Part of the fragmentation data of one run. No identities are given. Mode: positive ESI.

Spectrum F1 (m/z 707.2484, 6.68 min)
> 199.0657=75
> 267.7103=96
> 331.2064=71
> 336.8336=75
> 337.9778=67
> 357.1292=69
> 358.1417=69
> 361.1764=69
> 362.8578=71
> 371.1601=73
> 378.8239=65
> 413.1902=78
> 498.1664=65
> 529.3945=87
> 537.4062=65
> 539.4066=100
> 571.0492=69
> 703.8708=95

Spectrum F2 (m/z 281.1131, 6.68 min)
> 107.0305=45
> 140.9490=48
> 149.0195=100
> 186.8447=55
> 195.0064=15

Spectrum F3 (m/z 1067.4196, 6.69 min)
> 196.1058=35
> 226.9534=33
> 233.9087=32
> 242.0756=33
> 313.1766=81
> 314.1788=58
> 381.8161=42
> 453.4961=33
> 460.8410=34
> 463.9009=34
> 470.3231=31
> 537.3913=59
> 538.3888=37
> 549.3668=32
> 553.3790=100
> 554.3922=95
> 841.9986=34
> 942.9537=32

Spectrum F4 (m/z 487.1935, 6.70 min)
> 109.9806=59
> 133.0664=59
> 142.8861=73
> 152.1138=73
> 244.0616=80
> 250.0270=92
> 308.1405=82
> 317.9261=90
> 328.8202=71
> 383.1657=80
> 401.1624=69
> 420.1740=63
> 436.4682=76
> 474.0512=84
> 478.8952=71
> 483.5538=69
> 484.3068=100
> 485.3630=88

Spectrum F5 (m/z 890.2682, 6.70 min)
> 118.9520=13
> 288.1189=10
> 300.8819=11
> 313.1969=12
> 373.1664=11
> 374.2950=12
> 376.3175=17
> 409.1223=10
> 520.7478=13
> 537.1113=10
> 537.3961=100
> 538.3993=45
> 539.4086=12
> 556.2786=12
> 599.9326=10
> 604.7831=11
> 770.8750=10
> 775.5460=10

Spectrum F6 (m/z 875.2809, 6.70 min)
> 128.9546=10
> 133.0645=11
> 173.0547=11
> 189.1237=10
> 282.0868=14
> 346.3644=9
> 361.1742=58
> 362.1782=10
> 363.1726=9
> 365.1307=9
> 447.2324=12
> 518.7604=9
> 537.3925=100
> 538.3995=41
> 539.3954=18
> 571.9247=13
> 760.8012=9
> 809.5093=19

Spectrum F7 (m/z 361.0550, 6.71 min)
> 122.1072=28
> 133.0618=100
> 135.0088=39
> 269.2986=32
> 357.1368=33

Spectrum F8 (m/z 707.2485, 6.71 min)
> 147.9742=72
> 161.0942=67
> 254.0806=59
> 308.9551=61
> 322.1667=58
> 339.3184=49
> 377.1717=49
> 388.2761=46
> 399.1942=52
> 399.2273=58
> 442.1582=49
> 458.0979=46
> 532.7980=78
> 538.3875=100
> 538.4359=46
> 539.4154=46
> 628.1559=78
> 639.5201=51

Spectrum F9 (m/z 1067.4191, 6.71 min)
> 263.1191=25
> 306.8945=23
> 313.1760=100
> 349.1889=29
> 381.2878=20
> 453.2292=27
> 471.9994=25
> 537.4062=21
> 553.3812=89
> 553.5218=23
> 554.3667=84
> 555.2736=24
> 614.8734=24
> 662.8104=22
> 670.7970=21
> 740.8741=31
> 794.1744=23
> 1051.0103=27

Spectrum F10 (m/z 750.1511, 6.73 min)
> 116.8536=9
> 124.0813=9
> 237.0913=9
> 347.1724=9
> 487.1745=14
> 607.1202=8
> 653.2875=18
> 653.3243=10
> 693.3549=18
> 694.3401=10
> 695.3309=19
> 696.3478=14
> 709.3789=100
> 710.3837=60
> 711.3839=32
> 711.4945=11
> 712.3778=24
> 713.3897=11

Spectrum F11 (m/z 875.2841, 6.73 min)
> 128.9546=20
> 150.0101=16
> 286.9040=17
> 336.9250=23
> 351.1815=17
> 361.7441=19
> 406.8068=16
> 436.8925=21
> 520.4482=21
> 532.2056=20
> 536.3644=18
> 537.3881=100
> 538.3892=39
> 539.3938=23
> 539.4283=34
> 647.5834=16
> 800.7166=17
> 809.5151=22

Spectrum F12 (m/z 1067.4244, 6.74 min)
> 225.1915=29
> 257.3017=24
> 263.1869=21
> 264.9172=30
> 313.1865=38
> 366.0305=23
> 453.1614=23
> 525.7741=21
> 533.1611=22
> 534.5084=20
> 537.3925=33
> 537.4599=21
> 551.3914=25
> 553.3849=100
> 554.3901=32
> 555.3817=28
> 629.7932=26
> 747.3294=22

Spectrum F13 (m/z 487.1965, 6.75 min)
> 136.9120=100
> 183.1014=60
> 218.0807=67
> 227.0863=78
> 241.2499=60
> 250.1721=55
> 292.9671=52
> 297.2957=55
> 305.1714=72
> 312.7311=59
> 316.3032=48
> 419.1837=53
> 429.1730=50
> 449.5214=53
> 460.4871=62
> 479.5319=74
> 485.3855=50
> 487.2025=62

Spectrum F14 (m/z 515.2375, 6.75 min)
> 111.9178=24
> 115.0194=41
> 116.0312=38
> 143.0189=100
> 144.0257=31
> 161.0287=30
> 184.8967=21
> 209.0530=21
> 257.2733=21
> 262.1228=34
> 321.2068=21
> 367.1245=21
> 381.0901=27
> 383.0625=23
> 397.1722=43
> 409.1389=27
> 451.1940=24
> 460.2394=33

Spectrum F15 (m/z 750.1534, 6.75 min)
> 147.1307=8
> 195.1485=8
> 209.1344=8
> 335.1631=11
> 487.1718=8
> 556.2276=7
> 560.9409=8
> 677.3345=8
> 682.7894=7
> 693.3577=18
> 694.3588=19
> 695.3587=14
> 709.3776=100
> 710.3791=38
> 710.4930=8
> 711.3832=49
> 712.3745=19
> 713.3663=8

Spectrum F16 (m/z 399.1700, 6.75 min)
> 109.0996=69
> 157.0305=45
> 179.0387=100
> 207.0721=63
> 217.1001=44
> 246.1058=65
> 255.0371=58
> 271.1278=63
> 279.9984=74
> 283.2784=92
> 286.0992=45
> 298.1474=47
> 311.2898=73
> 323.3076=52

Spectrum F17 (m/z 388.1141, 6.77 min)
> 133.0574=29
> 133.0850=39
> 134.0995=27
> 139.1122=36
> 148.1121=66
> 149.0948=30
> 151.1044=26
> 167.1063=34
> 176.1106=26
> 194.1162=31
> 216.1073=29
> 262.2293=25
> 276.1166=100
> 277.1158=37
> 296.3290=25
> 328.2184=49
> 340.3611=31
> 385.1731=24

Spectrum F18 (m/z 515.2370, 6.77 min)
> 115.0213=37
> 133.0276=25
> 143.0157=100
> 145.0116=18
> 148.9300=23
> 158.9544=21
> 160.8319=22
> 161.0288=18
> 161.0616=27
> 163.0175=22
> 306.1603=20
> 363.2036=21
> 371.1628=22
> 385.1674=22
> 397.1650=22
> 485.3420=17
> 512.3218=20
> 513.0564=22

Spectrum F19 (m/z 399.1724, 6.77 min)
> 137.1380=84
> 164.0636=80
> 175.0149=73
> 183.7943=53
> 215.2713=39
> 217.1179=98
> 225.1172=73
> 245.1079=100
> 263.1293=61
> 283.2635=75
> 304.3725=86
> 311.2970=78
> 317.2847=71
> 325.1858=67
> 331.2506=27
> 355.2031=69

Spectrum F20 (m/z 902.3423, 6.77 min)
> 117.0906=6
> 148.1077=7
> 167.1061=7
> 176.1056=6
> 195.1208=6
> 226.9518=8
> 302.0644=7
> 338.0591=7
> 340.2252=6
> 344.0650=9
> 385.1781=12
> 388.2467=100
> 389.2469=34
> 393.1709=6
> 410.8963=6
> 503.1195=7
> 537.3916=46
> 538.3981=11

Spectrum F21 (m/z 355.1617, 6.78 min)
> 98.9312=20
> 164.9417=64
> 173.0760=76
> 208.7827=42
> 221.1098=24
> 313.1750=78
> 316.2256=30
> 353.3413=100

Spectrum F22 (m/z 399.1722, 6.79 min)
> 137.0541=55
> 149.0101=65
> 152.9990=66
> 166.0067=31
> 175.0137=100
> 178.1583=47
> 184.8805=49
> 214.1310=43
> 245.1141=58
> 277.0887=54
> 278.1964=43
> 283.2641=80
> 300.1407=41
> 300.8652=66
> 310.2969=51
> 338.8169=42
> 343.1315=41
> 357.1525=55

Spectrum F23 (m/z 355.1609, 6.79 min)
> 131.0904=83
> 206.1939=63
> 218.9811=85
> 353.3375=100

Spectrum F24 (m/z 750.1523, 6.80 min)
> 107.9655=7
> 135.0067=8
> 234.1466=8
> 251.0860=9
> 335.0700=7
> 355.2743=9
> 388.2336=11
> 402.8191=8
> 542.7404=8
> 550.1705=7
> 601.7631=8
> 693.3423=17
> 694.3363=18
> 709.3812=100
> 710.3828=68
> 711.3755=41
> 712.3806=25
> 713.3850=10

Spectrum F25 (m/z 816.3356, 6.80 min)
> 205.0637=15
> 306.1703=10
> 369.2327=17
> 371.1474=10
> 371.1743=15
> 384.6888=11
> 408.6964=11
> 426.2097=14
> 450.1759=11
> 458.7464=11
> 537.3961=100
> 538.3978=57
> 538.4541=10
> 539.3973=20
> 540.3958=12
> 543.9188=11
> 603.1212=13
> 620.4490=12

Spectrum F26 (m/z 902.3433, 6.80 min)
> 175.0401=20
> 189.9017=23
> 226.9514=25
> 276.1090=20
> 362.9305=25
> 379.0804=19
> 385.1678=23
> 387.2969=23
> 388.2408=48
> 389.2610=21
> 411.1504=23
> 483.8172=22
> 537.3922=100
> 538.4067=28
> 539.3977=19
> 577.1878=23
> 807.9938=19
> 876.3363=22

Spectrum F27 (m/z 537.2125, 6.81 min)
> 127.0384=69
> 127.8788=55
> 130.9558=63
> 145.0138=49
> 157.0703=46
> 216.9768=49
> 226.9571=49
> 291.0588=53
> 313.0266=68
> 369.0946=65
> 369.1940=100
> 372.0754=49
> 378.9713=51
> 385.1837=58
> 452.7380=46
> 474.2464=60
> 505.3891=54
> 531.0172=55

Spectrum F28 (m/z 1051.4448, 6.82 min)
> 537.3943=100
> 538.3972=42
> 539.3951=12
> 540.4011=4

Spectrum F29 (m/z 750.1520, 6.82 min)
> 334.0597=8
> 487.1758=9
> 489.1854=8
> 631.4291=7
> 631.4827=8
> 653.3192=8
> 693.3466=17
> 694.3486=12
> 695.3312=12
> 695.3442=13
> 695.3646=11
> 696.3463=10
> 696.4089=7
> 709.3773=100
> 710.3779=47
> 711.3783=51
> 712.3722=18
> 748.3854=8

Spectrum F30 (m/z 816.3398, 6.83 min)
> 226.9581=14
> 269.0114=18
> 305.2442=13
> 337.1297=13
> 385.1785=13
> 391.7942=13
> 422.3228=16
> 426.4351=13
> 447.9105=16
> 463.0057=18
> 537.3921=100
> 538.3745=37
> 538.4089=13
> 539.4316=17
> 563.4698=13
> 570.3411=18
> 736.0824=17
> 811.5608=13

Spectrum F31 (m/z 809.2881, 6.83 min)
> 134.9996=64
> 186.9019=70
> 217.1029=74
> 226.9442=93
> 227.0201=58
> 290.9061=67
> 294.1740=57
> 337.1735=65
> 344.7847=52
> 372.1637=70
> 385.1842=77
> 401.0270=57
> 403.1581=57
> 537.3994=100
> 540.3914=57
> 554.7026=83
> 725.7942=78
> 807.5030=58

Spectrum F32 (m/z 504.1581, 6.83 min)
> 98.9745=29
> 150.9916=44
> 183.1012=53
> 184.8884=36
> 222.9928=51
> 229.0849=33
> 229.1392=31
> 298.9759=25
> 349.1927=28
> 356.4189=27
> 364.1785=29
> 376.2911=36
> 379.1435=38
> 397.1781=100
> 468.2969=38
> 496.7950=28
> 501.2722=26
> 501.3575=38

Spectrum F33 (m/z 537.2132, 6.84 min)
> 195.0619=77
> 197.0529=93
> 202.2401=85
> 249.1119=77
> 296.0919=70
> 312.2521=68
> 369.1992=67
> 379.0562=80
> 385.1715=80
> 403.1897=68
> 415.9659=92
> 432.2164=85
> 438.1577=77
> 445.0461=75
> 469.3609=70
> 504.1277=100
> 504.3285=92
> 534.3194=87

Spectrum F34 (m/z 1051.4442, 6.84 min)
> 537.3931=100
> 538.3950=31
> 539.3932=12

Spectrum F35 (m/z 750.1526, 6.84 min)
> 173.1410=8
> 181.0466=8
> 243.0364=10
> 419.1707=8
> 431.3557=8
> 518.9052=8
> 537.3951=8
> 693.3487=25
> 694.3519=21
> 695.3495=10
> 696.3519=18
> 709.3817=100
> 710.3779=62
> 710.4692=9
> 711.3717=80
> 712.3893=29
> 713.3788=16
> 714.4123=11

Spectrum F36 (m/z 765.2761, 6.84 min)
> 132.0727=95
> 250.1711=56
> 355.1647=87
> 371.1619=55
> 372.1557=56
> 401.1701=55
> 475.2824=56
> 499.1396=56
> 516.8308=100
> 537.3940=67
> 537.4478=65
> 538.4045=89
> 539.2210=55
> 597.2151=62
> 631.8472=55
> 652.5966=73
> 739.8989=67
> 750.1226=62

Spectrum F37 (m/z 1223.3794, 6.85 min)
> 243.9426=21
> 338.0179=18
> 364.8964=18
> 409.1479=30
> 410.1529=24
> 522.2792=19
> 537.3954=21
> 577.0670=17
> 577.3292=100
> 578.3347=72
> 579.3364=77
> 580.3440=19
> 625.3055=18
> 709.3760=38
> 710.3945=43
> 711.3712=33
> 793.4506=19
> 962.9393=20

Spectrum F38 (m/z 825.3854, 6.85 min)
> 99.0834=20
> 174.9475=20
> 226.9491=25
> 232.9021=25
> 234.9271=23
> 250.1748=25
> 264.9235=41
> 279.0894=23
> 309.1649=19
> 312.2662=33
> 312.9171=19
> 374.8096=18
> 485.2531=19
> 503.4531=26
> 537.3937=100
> 538.3801=37
> 538.4132=25
> 553.3751=24

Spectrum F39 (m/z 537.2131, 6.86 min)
> 148.9612=72
> 164.9388=100
> 164.9720=72
> 166.9823=67
> 260.1026=86
> 261.1598=93
> 301.7178=61
> 363.1345=68
> 369.2091=65
> 372.8049=61
> 385.1605=74
> 397.8643=60
> 416.0187=65
> 428.2080=70
> 446.2353=61
> 446.3362=79
> 500.2831=91
> 503.3103=63

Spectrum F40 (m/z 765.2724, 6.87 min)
> 130.0735=86
> 135.0065=69
> 184.8939=74
> 249.1214=64
> 250.1725=57
> 329.0908=62
> 375.1643=60
> 384.1846=78
> 402.1394=53
> 473.7997=53
> 506.6692=74
> 537.3721=100
> 537.5955=67
> 538.4080=62
> 563.4836=55
> 599.3865=57
> 696.4189=72
> 710.2850=79

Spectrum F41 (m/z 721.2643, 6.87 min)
> 220.1751=92
> 226.9428=72
> 236.9471=74
> 266.8870=74
> 283.1707=56
> 288.1999=59
> 383.1749=84
> 385.1722=67
> 386.1767=100
> 411.1092=95
> 426.2992=61
> 487.1095=61
> 491.3003=74
> 519.1320=61
> 524.1595=70
> 547.0878=70
> 663.7328=61
> 713.3541=59

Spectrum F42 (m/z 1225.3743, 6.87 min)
> 162.9129=17
> 216.8506=16
> 240.9547=30
> 242.9547=17
> 259.9005=16
> 383.0502=20
> 409.1443=43
> 411.1478=48
> 442.1538=16
> 573.7156=20
> 577.3380=100
> 578.3406=81
> 579.3271=50
> 580.3360=51
> 580.4138=16
> 709.3832=33
> 710.3749=29
> 711.3795=24

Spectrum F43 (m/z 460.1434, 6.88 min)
> 204.0954=65
> 216.9854=52
> 220.0806=56
> 262.1739=62
> 274.1013=52
> 287.0859=85
> 293.9042=67
> 301.0920=85
> 302.0979=85
> 303.0884=68
> 314.2389=55
> 318.0966=74
> 333.1269=100
> 344.0974=55
> 351.1265=53
> 360.1375=61
> 383.1047=58
> 458.3534=62

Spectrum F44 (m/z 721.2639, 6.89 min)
> 128.9500=86
> 226.9552=86
> 362.9221=100
> 367.8068=66
> 374.2974=72
> 397.2690=66
> 401.1661=90
> 443.6995=62
> 500.7817=62
> 525.2856=66
> 537.3818=80
> 538.3895=78
> 568.1516=64
> 605.2039=64
> 671.5082=80
> 715.5779=70
> 717.5225=72
> 718.6851=64

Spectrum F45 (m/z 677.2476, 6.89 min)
> 184.8910=56
> 267.9708=76
> 273.1827=73
> 301.9733=58
> 334.8092=71
> 346.3864=74
> 481.2473=65
> 482.4119=48
> 504.3914=71
> 515.1988=55
> 537.3881=61
> 597.7650=50
> 611.2018=52
> 662.0674=65
> 671.2917=100
> 672.7518=76
> 673.9189=53
> 675.3716=94

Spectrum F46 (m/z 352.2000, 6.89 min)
> 95.0860=89
> 102.1176=98
> 105.0649=92
> 125.0564=92
> 147.0773=68
> 179.1209=87
> 195.1759=100
> 287.1298=64
> 307.2920=64
> 326.0470=72
> 333.3105=85

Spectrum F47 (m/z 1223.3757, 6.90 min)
> 241.9714=7
> 242.9570=30
> 340.2391=7
> 409.1472=8
> 523.7358=8
> 534.4437=7
> 537.3943=7
> 538.3915=7
> 577.3307=100
> 578.3380=17
> 579.3343=44
> 580.3257=15
> 610.8083=8
> 695.3373=8
> 709.3660=24
> 710.3799=12
> 711.3743=18
> 712.3547=11

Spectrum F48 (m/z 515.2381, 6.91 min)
> 104.9991=12
> 105.9850=12
> 115.0213=33
> 119.0180=15
> 133.0358=13
> 143.0170=100
> 143.0645=12
> 144.0168=23
> 145.0089=12
> 146.0124=12
> 161.0284=12
> 161.0663=12
> 163.0222=12
> 177.1181=15
> 185.0832=13
> 448.2346=12
> 513.2987=12
> 513.3348=12

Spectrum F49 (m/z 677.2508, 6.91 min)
> 158.9684=42
> 184.8910=43
> 374.2512=36
> 408.1726=33
> 422.7807=40
> 447.1818=40
> 456.9271=40
> 481.2702=32
> 501.7889=31
> 537.3860=100
> 538.3913=51
> 540.3956=42
> 546.2177=34
> 546.3572=31
> 561.4398=35
> 602.6263=38
> 628.1307=38
> 674.5857=34

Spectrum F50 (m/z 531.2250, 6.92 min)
> 105.0032=77
> 115.0231=46
> 119.0844=57
> 143.0137=96
> 184.8924=56
> 187.0950=58
> 190.0961=32
> 198.9730=43
> 219.1162=48
> 220.1013=31
> 322.9780=54
> 350.9949=35
> 352.8506=58
> 403.0380=33
> 418.2667=52
> 498.2952=41
> 529.3166=100
> 529.3917=52

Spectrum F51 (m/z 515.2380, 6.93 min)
> 105.0022=33
> 113.0529=15
> 115.0218=60
> 133.0316=31
> 138.9614=16
> 143.0157=100
> 143.0451=17
> 144.0156=18
> 145.0126=16
> 161.0221=26
> 163.0320=15
> 186.1022=15
> 246.0268=15
> 272.1961=20
> 329.2284=16
> 336.2339=20
> 349.1667=15
> 359.1698=16

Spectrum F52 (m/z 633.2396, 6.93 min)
> 113.0551=93
> 128.9520=71
> 194.0538=80
> 205.1141=73
> 225.1161=88
> 277.1372=68
> 292.8569=66
> 311.2850=68
> 313.3391=100
> 333.1208=71
> 375.1904=79
> 383.7157=66
> 384.4255=71
> 386.7900=71
> 437.2381=86
> 438.2420=86
> 599.1901=73
> 630.8356=77

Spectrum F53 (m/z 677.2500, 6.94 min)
> 96.9022=64
> 184.0201=79
> 184.8932=89
> 190.9170=77
> 206.9796=72
> 270.9629=74
> 321.8264=72
> 323.2598=59
> 346.7932=80
> 385.1751=74
> 395.1288=72
> 481.2749=75
> 537.3901=85
> 540.3804=59
> 545.3608=66
> 582.2071=69
> 644.9303=74
> 650.4564=100

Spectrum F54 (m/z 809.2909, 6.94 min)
> 158.9587=29
> 189.0871=33
> 222.0835=46
> 226.9444=100
> 227.9499=37
> 243.9489=44
> 250.8673=35
> 262.1313=41
> 266.9579=34
> 307.0785=38
> 434.8883=33
> 534.3458=35
> 537.3924=78
> 538.3941=31
> 539.0811=34
> 705.1949=33
> 807.5942=52
> 807.7808=32

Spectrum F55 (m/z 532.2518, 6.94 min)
> 105.0006=32
> 143.0132=100
> 161.0710=29
> 165.0483=28
> 173.0673=33
> 175.0524=31
> 184.8851=36
> 213.1962=33
> 216.9878=41
> 234.1120=30
> 234.9991=38
> 245.1223=31
> 250.1711=26
> 342.2383=26
> 407.0987=42
> 417.5048=32
> 487.3230=28
> 529.3748=27

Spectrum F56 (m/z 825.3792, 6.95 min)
> 129.9869=30
> 156.9850=21
> 268.8506=26
> 279.0855=23
> 311.2148=32
> 311.2610=33
> 370.9196=21
> 376.8228=30
> 385.1673=23
> 401.7474=21
> 429.2744=24
> 451.8561=23
> 474.8736=25
> 537.3950=100
> 538.3994=24
> 614.1365=29
> 712.3587=29
> 822.5931=27

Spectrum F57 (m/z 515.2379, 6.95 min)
> 101.9866=11
> 105.0010=23
> 115.0203=59
> 116.0221=12
> 126.1088=12
> 133.0326=16
> 143.0171=100
> 144.0215=11
> 145.0194=14
> 161.0287=27
> 164.9281=12
> 207.1314=11
> 273.1754=12
> 298.2733=11
> 323.1596=11
> 393.1097=11
> 397.1499=10
> 478.9025=13

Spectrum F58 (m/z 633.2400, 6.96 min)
> 107.9649=71
> 136.0673=69
> 149.8098=96
> 281.2208=85
> 291.8699=79
> 317.0562=83
> 318.8022=79
> 373.1845=100
> 385.1634=73
> 411.1525=69
> 412.7886=92
> 425.1277=69
> 438.2319=69
> 440.1712=92
> 475.7804=73
> 543.3361=77
> 617.2822=96
> 621.3239=79

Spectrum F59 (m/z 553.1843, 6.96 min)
> 129.9937=35
> 150.1071=38
> 167.1027=49
> 184.8932=31
> 207.0713=30
> 262.9214=43
> 298.3524=27
> 299.3433=46
> 306.0400=36
> 309.2726=15
> 313.1850=100
> 315.2161=33
> 332.8593=30
> 487.7498=20
> 509.2651=22
> 550.6348=34
> 551.3887=39
> 551.6300=25

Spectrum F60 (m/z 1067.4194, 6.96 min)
> 133.9767=11
> 264.2009=10
> 265.9507=11
> 313.1786=21
> 314.1837=11
> 320.8560=10
> 379.9277=12
> 395.8095=11
> 520.6191=11
> 537.3946=19
> 551.4012=19
> 552.5700=14
> 553.3649=100
> 554.3713=21
> 555.2674=18
> 555.3709=15
> 556.2811=12
> 780.6846=15

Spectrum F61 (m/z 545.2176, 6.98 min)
> 158.9591=82
> 181.1511=67
> 194.9703=62
> 199.1724=65
> 218.9748=70
> 232.9964=64
> 242.9620=58
> 261.0472=56
> 283.2645=59
> 349.1834=56
> 355.0485=67
> 372.2479=76
> 401.3576=70
> 403.1379=61
> 432.7545=100
> 452.2188=70
> 477.4980=74
> 542.2433=83

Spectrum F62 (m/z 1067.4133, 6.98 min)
> 149.0268=15
> 226.9528=14
> 243.9433=14
> 313.1810=24
> 386.7245=16
> 472.3582=14
> 507.9333=15
> 537.3908=29
> 538.3945=24
> 539.4060=30
> 553.3720=100
> 554.2523=17
> 554.3781=42
> 555.2674=26
> 555.3646=22
> 556.2812=16
> 567.1274=17
> 633.1138=16

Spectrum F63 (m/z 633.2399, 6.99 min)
> 129.9872=72
> 158.9609=94
> 192.9275=74
> 217.0001=66
> 226.9603=87
> 261.1180=81
> 323.3286=98
> 346.8015=100
> 385.1996=60
> 400.1503=77
> 401.1263=66
> 422.1303=57
> 483.1510=79
> 521.3019=57
> 537.3922=72
> 537.4479=66
> 589.2701=91
> 596.2672=57

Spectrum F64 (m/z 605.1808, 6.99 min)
> 216.1068=21
> 220.0009=27
> 231.0016=24
> 250.8805=20
> 251.1296=26
> 273.1071=20
> 288.9200=21
> 315.9028=21
> 425.0181=29
> 472.1593=22
> 520.6932=22
> 537.3893=100
> 538.4032=31
> 539.3893=44
> 540.3864=22
> 602.6850=24
> 603.0368=29
> 603.4265=38

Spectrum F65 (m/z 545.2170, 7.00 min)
> 128.0048=72
> 162.9333=77
> 175.9520=68
> 184.8856=74
> 232.9927=75
> 250.1119=68
> 252.8737=84
> 329.1025=72
> 337.9083=67
> 413.1254=67
> 459.3468=81
> 477.5546=77
> 509.1633=65
> 522.7662=70
> 541.7753=70
> 542.5121=63
> 543.1567=61
> 543.4722=100

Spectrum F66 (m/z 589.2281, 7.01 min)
> 137.0585=46
> 163.9332=38
> 170.7869=52
> 216.1771=44
> 240.9158=43
> 249.0523=46
> 281.2917=49
> 305.0638=35
> 313.9215=45
> 335.1663=43
> 338.1791=36
> 363.1308=35
> 393.2174=100
> 415.8077=33
> 558.2611=51
> 560.9071=37
> 567.4687=35
> 587.4094=46

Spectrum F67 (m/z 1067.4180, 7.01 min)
> 214.0083=25
> 263.9397=20
> 282.9196=21
> 294.8843=24
> 313.1819=36
> 314.1860=23
> 383.2373=34
> 388.8606=23
> 471.7399=21
> 507.1398=20
> 537.3880=40
> 538.3889=23
> 553.2642=20
> 553.3689=100
> 554.3793=43
> 555.2780=20
> 555.3835=28
> 556.3743=37

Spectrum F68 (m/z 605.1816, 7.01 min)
> 125.0965=28
> 205.9992=21
> 224.8809=27
> 226.9464=30
> 265.9612=31
> 323.1783=28
> 491.2827=23
> 530.3749=20
> 534.3196=21
> 535.9494=31
> 537.3918=100
> 538.3862=52
> 539.3721=25
> 539.3994=38
> 549.7680=25
> 602.6997=29
> 603.3057=22
> 603.3937=32

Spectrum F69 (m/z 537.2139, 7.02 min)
> 142.0643=74
> 170.0078=55
> 217.1353=54
> 218.9663=55
> 270.0899=70
> 299.0691=58
> 311.2933=59
> 351.1931=55
> 369.2072=100
> 395.7835=57
> 423.3299=61
> 429.6968=62
> 479.1049=57
> 481.5607=57
> 510.6920=62
> 513.9490=64
> 516.3297=75
> 535.3375=71

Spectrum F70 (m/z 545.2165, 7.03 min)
> 109.0746=87
> 146.9400=72
> 153.0186=61
> 162.9412=62
> 180.9478=100
> 193.9049=59
> 202.9685=64
> 218.1660=79
> 232.9511=70
> 234.9587=66
> 236.9904=74
> 242.2866=72
> 259.0353=72
> 272.9694=70
> 345.2545=70
> 464.2532=61
> 500.5248=74
> 528.0361=70

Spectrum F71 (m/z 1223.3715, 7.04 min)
> 240.9572=10
> 242.9540=5
> 257.2031=5
> 262.0100=5
> 371.1509=5
> 409.1426=26
> 410.1525=9
> 411.1443=9
> 575.8434=5
> 577.3309=100
> 578.3394=29
> 578.6760=5
> 579.3312=38
> 580.3324=13
> 709.3764=12
> 710.3898=16
> 711.3749=9
> 712.3806=5

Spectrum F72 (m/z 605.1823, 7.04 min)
> 129.9920=16
> 156.9383=19
> 184.8913=21
> 207.0320=18
> 218.9928=21
> 265.9616=17
> 295.0830=25
> 369.1982=17
> 381.2805=28
> 435.2388=19
> 482.1942=18
> 531.0681=16
> 535.4987=22
> 537.3872=100
> 538.3956=32
> 539.3950=20
> 602.4731=16
> 603.4088=14

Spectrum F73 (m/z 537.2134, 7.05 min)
> 111.0436=95
> 180.9854=80
> 200.9688=100
> 235.8368=78
> 282.1874=78
> 316.1758=78
> 353.3336=84
> 358.9286=84
> 360.9501=84
> 370.2277=84
> 377.0525=82
> 391.4756=85
> 414.4297=89
> 436.2527=78
> 471.3085=78
> 473.9219=85
> 484.4433=78
> 496.5028=87

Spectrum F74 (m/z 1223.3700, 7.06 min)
> 198.9762=5
> 240.9575=21
> 409.1403=17
> 411.1465=22
> 537.3917=7
> 539.4132=6
> 576.6953=6
> 577.3335=100
> 578.0634=7
> 578.3373=36
> 578.4028=6
> 579.3335=65
> 580.3344=16
> 581.3192=9
> 709.3814=43
> 710.3826=12
> 711.3893=14
> 712.3759=6

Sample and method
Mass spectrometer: maXis
This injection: method: Bruker maXis qTOF, positive ESI, C18 reversed phase LC-MS/MS; run type: standard; material: natural product library compound MLS001140583
Dataset: NIH Natural Products Library
